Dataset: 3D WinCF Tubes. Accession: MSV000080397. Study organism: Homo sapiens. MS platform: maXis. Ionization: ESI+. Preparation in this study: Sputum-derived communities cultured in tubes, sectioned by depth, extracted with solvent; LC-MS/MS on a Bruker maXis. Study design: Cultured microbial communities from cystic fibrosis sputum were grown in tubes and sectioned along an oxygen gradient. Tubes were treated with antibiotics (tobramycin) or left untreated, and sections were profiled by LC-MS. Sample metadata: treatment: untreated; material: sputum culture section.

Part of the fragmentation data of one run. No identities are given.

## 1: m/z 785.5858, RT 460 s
[86.097:100] [114.136:68] [134.995:63] [148.825:75] [172.982:80] [173.126:90] [184.070:999] [185.073:198] [186.142:55] [221.129:62] [274.172:62] [323.257:75] [336.018:79] [359.054:61] [369.266:70] [387.238:58] [392.317:64] [396.213:58] [399.269:63] [426.247:63] [441.200:61] [521.382:53] [526.259:55] [559.040:55] [581.900:61] [588.966:60] [615.512:56] [647.483:64] [666.487:72] [690.947:53] [695.946:57] [725.547:130] [726.547:61] [781.552:58] [782.560:57] [783.577:77]

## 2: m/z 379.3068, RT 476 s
[115.034:136] [124.166:103] [125.071:98] [140.003:61] [182.082:214] [182.101:204] [184.076:76] [194.925:126] [195.085:76] [196.928:57] [206.902:66] [209.109:69] [228.034:69] [228.969:106] [271.158:84] [278.149:92] [305.133:133] [308.096:92] [318.315:96] [335.257:79] [343.217:67] [372.014:74] [373.699:55] [376.162:109] [377.192:64] [379.309:999]

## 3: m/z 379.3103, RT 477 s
[95.080:85] [107.959:99] [110.057:75] [118.913:57] [127.020:51] [154.932:68] [164.942:87] [179.006:44] [182.084:159] [183.082:67] [184.076:88] [187.112:61] [192.899:61] [194.019:67] [195.092:156] [196.112:90] [198.953:77] [201.042:61] [213.072:61] [213.136:81] [216.963:54] [219.056:70] [243.133:64] [246.989:87] [249.717:44] [251.155:85] [252.010:77] [265.175:62] [280.185:60] [295.960:33] [335.181:61] [349.257:65] [377.173:43] [377.347:53] [379.309:999]

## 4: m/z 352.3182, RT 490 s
[79.971:125] [80.042:141] [81.063:155] [86.090:252] [98.977:273] [102.040:59] [104.100:82] [109.098:125] [117.069:193] [124.994:698] [139.075:54] [172.060:99] [173.079:111] [184.068:999] [185.077:118] [198.998:104] [212.080:78] [228.139:64] [230.131:106] [255.956:158] [264.265:723] [264.301:66] [265.268:177] [266.144:85] [268.054:101] [293.046:137] [304.179:137] [308.326:165] [309.070:78] [312.139:73] [315.117:120]

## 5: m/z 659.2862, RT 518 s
[95.080:93] [104.848:65] [126.096:79] [130.099:83] [131.076:61] [166.087:112] [186.066:60] [189.083:93] [224.018:83] [227.051:74] [239.040:65] [251.243:58] [257.093:60] [289.157:65] [317.993:80] [325.958:67] [346.873:80] [365.118:72] [365.342:65] [393.089:80] [444.321:67] [477.388:66] [521.441:75] [522.436:69] [522.477:76] [525.174:90] [526.167:123] [527.400:71] [582.247:109] [583.254:164] [583.341:62] [613.398:57] [615.478:57] [638.292:70] [639.304:201] [659.288:999]

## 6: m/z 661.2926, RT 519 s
[184.075:21] [526.173:25] [659.286:999] [661.291:152]

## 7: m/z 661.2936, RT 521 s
[77.025:49] [106.043:34] [162.052:36] [184.070:82] [195.147:33] [215.141:36] [233.030:28] [237.221:30] [249.174:49] [311.252:38] [312.041:32] [320.220:33] [325.270:31] [355.377:28] [362.238:29] [363.161:34] [384.331:31] [391.152:28] [392.160:36] [394.313:31] [455.809:30] [495.268:38] [517.460:38] [518.383:34] [518.758:27] [521.445:31] [607.393:34] [613.547:33] [625.247:30] [658.376:38] [658.999:34] [659.175:32] [659.288:999] [659.410:44] [659.523:41] [661.297:119]

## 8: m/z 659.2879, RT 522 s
[104.103:74] [120.004:108] [128.075:74] [135.075:69] [148.120:95] [153.156:73] [184.072:140] [249.150:66] [264.275:79] [279.009:80] [297.231:65] [324.213:71] [332.139:69] [335.113:71] [347.996:75] [393.098:91] [393.410:67] [394.080:86] [413.132:73] [471.345:66] [520.527:78] [526.165:69] [527.186:92] [547.470:75] [569.297:71] [577.523:66] [582.249:70] [583.250:99] [584.242:87] [622.289:84] [629.071:69] [639.329:100] [640.349:65] [642.302:96] [657.417:66] [659.285:999]

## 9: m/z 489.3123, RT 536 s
[110.066:92] [124.071:103] [144.095:90] [168.035:77] [184.066:130] [201.050:77] [234.075:125] [278.218:81] [284.132:68] [303.074:77] [317.213:101] [319.238:84] [328.298:90] [342.323:62] [343.136:82] [343.184:70] [348.207:59] [361.333:81] [374.260:79] [407.112:90] [431.331:75] [448.378:93] [449.254:71] [451.287:60] [487.311:110] [489.311:999]

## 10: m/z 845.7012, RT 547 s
[65.001:47] [94.981:41] [104.098:44] [124.998:48] [125.131:46] [132.861:58] [182.077:54] [184.071:999] [185.075:126] [186.077:49] [195.000:55] [256.947:41] [265.246:65] [303.016:49] [352.277:42] [367.187:48] [371.137:45] [384.868:44] [419.271:41] [536.593:49] [575.507:43] [581.450:47] [597.526:47] [605.556:51] [621.489:43] [661.454:56] [661.617:102] [662.278:46] [662.613:42] [664.454:45] [687.071:42] [721.485:71] [733.420:46] [787.507:42] [827.526:42] [845.689:83]

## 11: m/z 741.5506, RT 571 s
[95.082:124] [97.095:160] [109.096:107] [111.109:121] [120.961:168] [122.098:120] [146.977:123] [164.004:375] [166.055:118] [184.070:999] [184.098:120] [265.247:120] [305.270:107] [306.275:175] [325.274:118] [338.308:144] [487.344:123] [556.507:191] [557.510:149] [558.488:291] [559.495:179] [561.495:173] [576.516:121] [577.520:142] [597.493:128] [598.499:123] [599.505:364] [600.525:209] [601.520:722] [602.527:181] [603.540:818] [604.538:423] [680.500:213] [681.506:275] [682.477:265] [683.474:178]

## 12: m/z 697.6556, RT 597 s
[95.941:104] [101.090:85] [107.099:112] [109.094:99] [125.089:106] [132.095:84] [137.123:88] [147.120:99] [150.144:88] [164.149:88] [177.843:110] [184.070:999] [263.230:77] [266.282:107] [269.006:72] [297.295:81] [311.255:74] [313.113:94] [325.267:132] [337.272:216] [350.313:88] [360.323:630] [361.320:96] [362.336:81] [364.247:131] [376.251:72] [382.256:85] [421.252:77] [432.273:79] [471.426:156] [489.033:84] [495.543:75] [524.464:72] [540.477:84] [581.488:77] [637.443:72]

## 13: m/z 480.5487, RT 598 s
[102.046:108] [109.094:155] [111.113:150] [121.099:166] [163.198:103] [165.075:162] [184.073:106] [204.871:98] [212.197:94] [228.224:106] [238.162:136] [241.132:134] [242.282:122] [249.156:108] [256.301:89] [266.183:80] [270.312:129] [301.006:145] [302.280:108] [307.183:124] [322.355:98] [324.313:106] [330.171:113] [371.218:98] [375.381:80] [378.836:150] [409.182:96] [433.308:143] [435.379:96] [441.297:103] [441.339:87] [474.817:77] [477.780:87] [478.341:73] [478.445:103] [480.547:999]

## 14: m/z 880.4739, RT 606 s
[75.943:120] [76.890:177] [130.097:131] [177.114:118] [208.000:116] [264.267:149] [265.267:139] [272.265:130] [281.845:120] [283.031:131] [283.998:116] [289.072:131] [303.989:122] [305.977:999] [325.091:116] [326.097:116] [381.153:179] [381.184:120] [399.154:128] [514.132:116] [518.490:328] [519.513:216] [536.500:558] [537.150:118] [537.504:116] [575.492:232] [577.507:124] [584.272:163] [603.543:137] [698.557:153] [725.568:120] [726.551:185] [736.533:118] [780.459:131] [780.555:118] [880.465:442]

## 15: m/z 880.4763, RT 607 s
[184.069:170] [234.084:87] [247.242:89] [264.265:324] [269.012:81] [282.276:97] [286.979:100] [295.998:87] [305.978:999] [306.982:187] [307.080:84] [307.148:94] [319.271:81] [321.997:81] [325.086:149] [326.090:115] [426.351:81] [455.219:84] [503.354:101] [518.492:374] [519.490:206] [520.518:181] [536.502:289] [537.501:137] [576.531:101] [577.512:92] [640.227:87] [691.659:87] [698.568:86] [699.551:152] [700.560:86] [764.361:87] [780.715:127] [860.612:112] [862.477:91] [880.479:339]

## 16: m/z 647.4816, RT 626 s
[72.991:145] [89.055:124] [98.977:96] [111.109:104] [177.108:141] [179.061:87] [184.089:124] [189.118:143] [207.099:115] [217.192:111] [219.218:104] [249.180:87] [264.275:239] [283.051:113] [290.202:128] [307.148:128] [313.271:115] [335.215:204] [336.226:113] [363.096:143] [391.245:137] [473.362:89] [479.384:124] [490.414:126] [512.402:145] [519.287:102] [520.370:96] [525.576:89] [537.376:106] [608.985:109] [609.520:102] [644.521:202] [645.462:293] [645.492:143] [645.543:106] [647.480:999]

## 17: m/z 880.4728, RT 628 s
[109.096:191] [168.035:164] [202.171:154] [220.182:157] [226.034:173] [251.984:136] [271.250:145] [274.906:142] [283.020:224] [296.997:142] [303.982:142] [305.982:999] [306.979:200] [307.998:215] [310.845:148] [325.096:164] [326.091:166] [381.149:300] [399.157:227] [453.333:160] [483.235:139] [559.436:142] [575.494:200] [578.526:160] [613.600:170] [705.550:142] [738.570:148] [778.499:179] [782.570:157] [791.605:182] [810.486:170] [862.668:164] [869.079:179] [877.625:206] [878.461:151] [880.482:369]

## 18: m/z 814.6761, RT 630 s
[87.044:60] [95.080:58] [107.081:67] [107.965:83] [184.070:999] [185.073:67] [188.098:59] [219.967:66] [221.151:56] [229.141:57] [233.775:73] [240.130:57] [252.269:60] [264.264:150] [265.268:76] [282.323:62] [341.195:66] [449.200:57] [487.220:67] [521.411:61] [585.215:64] [604.601:87] [616.600:70] [617.497:59] [617.597:60] [629.395:66] [634.613:75] [673.569:68] [673.636:58] [754.239:67] [758.579:117] [778.534:60] [796.684:65] [797.677:76] [811.610:155] [812.611:177]

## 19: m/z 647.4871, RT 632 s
[95.078:173] [122.060:116] [131.069:133] [156.170:154] [184.067:195] [192.044:123] [233.027:107] [314.272:145] [323.154:147] [333.205:130] [334.345:90] [335.223:159] [337.230:185] [347.296:95] [353.282:154] [363.245:119] [377.228:123] [391.256:145] [393.260:104] [490.504:100] [507.436:116] [508.366:104] [509.429:95] [510.205:104] [522.364:97] [538.373:104] [543.352:121] [547.405:145] [560.919:130] [600.531:130] [608.403:135] [643.517:107] [644.551:147] [645.459:214] [645.491:268] [647.485:999]

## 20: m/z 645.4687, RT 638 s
[85.096:165] [91.049:102] [95.080:173] [147.098:173] [161.071:92] [162.120:102] [166.098:194] [202.157:144] [239.145:107] [263.127:119] [267.186:144] [279.225:138] [283.225:94] [295.226:127] [296.231:117] [307.186:102] [313.270:209] [314.281:127] [323.226:92] [333.200:117] [335.227:90] [382.244:109] [390.222:121] [390.249:125] [423.049:109] [507.389:102] [508.460:102] [527.442:88] [534.382:90] [558.548:84] [600.982:98] [642.526:84] [643.514:105] [643.535:98] [643.627:144] [645.471:999]

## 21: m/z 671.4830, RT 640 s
[121.060:206] [135.077:188] [155.180:140] [169.197:124] [194.124:124] [209.107:151] [235.132:111] [241.181:137] [264.273:140] [277.212:127] [294.226:132] [299.297:111] [303.227:153] [311.261:108] [311.298:111] [336.215:114] [389.237:127] [390.234:116] [392.873:174] [440.383:148] [466.532:132] [506.302:111] [529.416:159] [533.339:127] [533.458:114] [561.389:137] [567.278:145] [571.143:137] [596.376:124] [602.430:122] [616.490:153] [631.456:111] [656.582:132] [668.617:135] [669.434:111] [671.484:999]

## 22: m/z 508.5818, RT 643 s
[89.029:140] [97.091:179] [143.078:124] [151.018:166] [162.045:108] [170.026:132] [210.123:127] [240.133:134] [253.135:124] [255.246:116] [256.298:113] [270.312:150] [295.090:87] [335.310:137] [346.319:100] [361.233:113] [362.784:92] [368.356:108] [405.216:166] [444.201:66] [465.431:79] [468.205:108] [469.329:76] [484.269:119] [492.555:87] [493.256:76] [493.552:74] [504.587:61] [506.465:119] [508.579:999]

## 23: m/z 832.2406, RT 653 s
[123.830:176] [175.125:149] [184.073:129] [190.919:165] [216.921:122] [221.077:259] [223.088:167] [235.903:158] [239.092:214] [281.050:131] [295.101:293] [299.055:429] [302.003:131] [313.108:124] [315.107:124] [355.068:999] [356.066:318] [357.070:196] [358.067:129] [359.280:122] [370.368:140] [415.043:122] [429.085:187] [503.109:171] [504.105:198] [577.125:176] [581.125:165] [688.406:117] [689.632:133] [740.576:117] [770.479:183] [828.627:183] [829.579:201] [830.581:176] [830.611:291] [832.243:383]

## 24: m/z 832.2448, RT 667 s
[99.114:163] [117.086:139] [167.055:134] [184.082:166] [221.082:189] [222.084:205] [239.092:279] [240.095:174] [295.098:168] [299.054:284] [355.072:999] [356.071:315] [357.070:166] [358.089:152] [387.134:137] [415.037:344] [416.037:202] [429.102:221] [431.079:231] [503.111:150] [548.387:155] [559.391:179] [562.366:210] [577.121:200] [578.116:258] [660.884:155] [661.518:168] [665.517:142] [718.426:134] [828.557:300] [829.556:287] [829.616:273] [830.540:326] [830.578:226] [830.627:174] [832.251:174]

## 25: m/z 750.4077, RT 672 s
[113.139:120] [120.093:109] [143.076:105] [146.107:118] [161.097:105] [164.009:128] [184.073:154] [184.098:124] [190.162:105] [204.050:105] [241.191:135] [253.264:101] [289.161:195] [311.312:101] [336.888:105] [439.208:107] [449.361:101] [451.339:122] [455.386:101] [463.216:122] [465.387:101] [510.534:128] [538.936:152] [548.550:124] [549.477:109] [555.729:169] [563.519:111] [578.498:135] [616.560:109] [709.379:999] [710.386:477] [711.381:777] [712.377:158] [747.503:304] [747.572:111] [748.479:150]

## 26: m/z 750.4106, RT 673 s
[109.101:107] [120.964:118] [135.119:85] [137.128:109] [164.070:98] [184.072:109] [205.085:91] [213.114:91] [231.129:85] [234.170:93] [296.198:100] [421.780:110] [464.372:89] [478.333:89] [516.991:137] [549.496:103] [589.263:91] [610.750:89] [613.538:96] [615.495:169] [640.521:135] [653.318:91] [665.415:96] [702.484:107] [707.472:100] [709.112:93] [709.385:999] [709.472:94] [710.387:447] [710.547:93] [711.387:556] [711.496:87] [712.378:313] [713.406:87] [747.480:130] [747.566:100]

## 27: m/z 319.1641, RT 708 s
[107.068:102] [145.072:64] [153.072:127] [158.095:80] [163.144:49] [165.110:85] [167.052:76] [175.070:138] [184.972:74] [213.108:186] [214.115:146] [215.093:91] [222.103:63] [235.095:76] [236.108:129] [237.109:104] [238.107:104] [239.141:87] [249.111:63] [250.172:68] [251.110:123] [252.154:83] [253.143:74] [257.090:80] [262.110:222] [263.136:87] [264.120:97] [278.135:121] [279.137:63] [280.151:119] [303.143:68] [319.162:999]

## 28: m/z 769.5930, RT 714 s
[97.060:110] [97.967:150] [102.962:104] [107.081:118] [120.961:154] [125.105:104] [132.107:142] [184.071:142] [227.121:112] [267.266:104] [270.227:106] [285.209:110] [319.216:106] [341.297:168] [465.357:118] [467.366:108] [476.348:126] [479.372:128] [487.338:124] [493.352:154] [509.375:142] [510.376:210] [515.369:164] [575.496:188] [577.494:122] [577.585:120] [589.508:118] [625.526:110] [626.616:120] [627.530:166] [628.542:148] [633.416:104] [675.606:130] [713.474:112] [726.011:114] [769.600:999]

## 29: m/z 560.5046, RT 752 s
[147.007:125] [148.005:123] [162.994:107] [170.021:123] [176.093:110] [189.059:156] [190.015:120] [190.892:94] [192.048:99] [193.074:125] [208.106:116] [218.922:83] [221.134:85] [253.075:118] [278.200:103] [279.229:118] [299.120:83] [303.291:83] [312.327:136] [317.116:127] [324.898:99] [364.039:92] [375.282:88] [399.228:134] [413.186:96] [418.139:107] [475.478:125] [510.656:90] [514.202:114] [514.522:105] [542.506:92] [543.488:94] [557.597:92] [558.487:149] [558.532:103] [560.505:999]

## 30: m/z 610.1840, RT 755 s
[147.063:161] [149.039:207] [179.176:117] [221.087:128] [222.079:121] [223.088:142] [225.058:142] [239.093:350] [254.271:155] [266.983:119] [271.220:149] [281.047:138] [285.010:159] [286.016:140] [287.016:126] [299.059:251] [300.055:195] [301.047:132] [303.014:279] [339.057:138] [344.976:207] [355.067:999] [356.068:224] [357.070:128] [359.009:124] [373.090:119] [374.095:151] [378.375:130] [415.133:119] [416.042:124] [418.991:300] [443.010:121] [456.347:126] [578.113:119] [606.544:128] [608.666:117]

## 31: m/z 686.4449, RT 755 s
[117.052:140] [168.058:147] [179.120:115] [190.126:96] [218.915:136] [220.007:70] [225.084:119] [239.092:84] [311.258:103] [325.276:75] [326.270:105] [327.326:129] [330.973:140] [391.027:80] [410.767:185] [483.370:77] [549.482:77] [549.521:91] [560.499:999] [560.611:147] [560.969:68] [561.504:421] [562.269:103] [564.015:101] [566.070:68] [598.557:87] [601.537:110] [609.505:157] [618.766:131] [619.983:112] [643.570:89] [647.611:124] [671.492:89] [683.527:91] [683.605:105] [684.597:119]

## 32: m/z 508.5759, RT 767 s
[86.089:124] [106.949:78] [148.000:119] [162.043:114] [162.061:91] [176.067:86] [189.002:74] [194.017:76] [198.148:97] [202.017:102] [216.930:69] [229.175:81] [233.019:72] [238.949:74] [256.248:81] [256.297:150] [257.297:83] [264.983:97] [265.057:95] [271.316:71] [272.861:62] [277.147:112] [283.323:67] [284.321:67] [298.965:66] [310.818:98] [327.137:95] [369.317:62] [372.100:60] [381.325:85] [427.198:72] [465.366:81] [495.394:74] [505.332:112] [506.579:86] [508.574:999]

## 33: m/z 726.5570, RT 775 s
[86.092:41] [111.061:31] [120.964:29] [124.111:34] [146.983:28] [147.113:30] [160.036:36] [161.082:31] [226.950:28] [234.027:30] [264.267:28] [324.295:27] [332.984:26] [382.898:28] [425.314:30] [435.359:56] [439.371:32] [453.224:31] [520.494:31] [520.526:33] [542.497:46] [543.485:28] [588.543:31] [607.395:27] [627.544:32] [666.475:111] [668.778:28] [685.437:999] [685.564:47] [685.633:27] [686.440:483] [687.442:116] [688.441:53] [690.047:33] [723.596:28] [723.666:53]

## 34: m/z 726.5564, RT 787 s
[64.928:57] [86.090:68] [104.001:68] [158.961:161] [161.129:59] [162.994:61] [226.979:61] [279.264:62] [288.042:55] [294.928:61] [296.686:59] [300.089:55] [323.297:62] [326.956:57] [341.334:56] [361.270:65] [491.899:66] [495.915:59] [542.490:550] [543.493:218] [544.492:85] [584.508:56] [589.517:68] [660.582:57] [660.714:61] [666.481:199] [667.479:233] [668.508:55] [672.224:56] [685.437:999] [686.435:390] [686.528:59] [704.437:67] [708.183:62] [723.668:56] [726.549:141]

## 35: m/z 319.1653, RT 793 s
[124.080:78] [136.951:90] [146.078:89] [151.057:84] [172.071:118] [177.075:100] [178.132:75] [184.884:76] [189.110:101] [197.068:104] [198.102:104] [202.055:95] [204.092:94] [211.092:100] [212.104:104] [213.108:580] [214.111:83] [215.088:98] [215.116:100] [219.086:114] [225.120:128] [236.102:151] [237.109:371] [238.115:248] [239.114:89] [248.121:84] [249.111:112] [258.192:104] [261.111:92] [263.106:81] [265.120:109] [277.122:150] [278.139:120] [280.149:115] [302.131:83] [319.163:999]
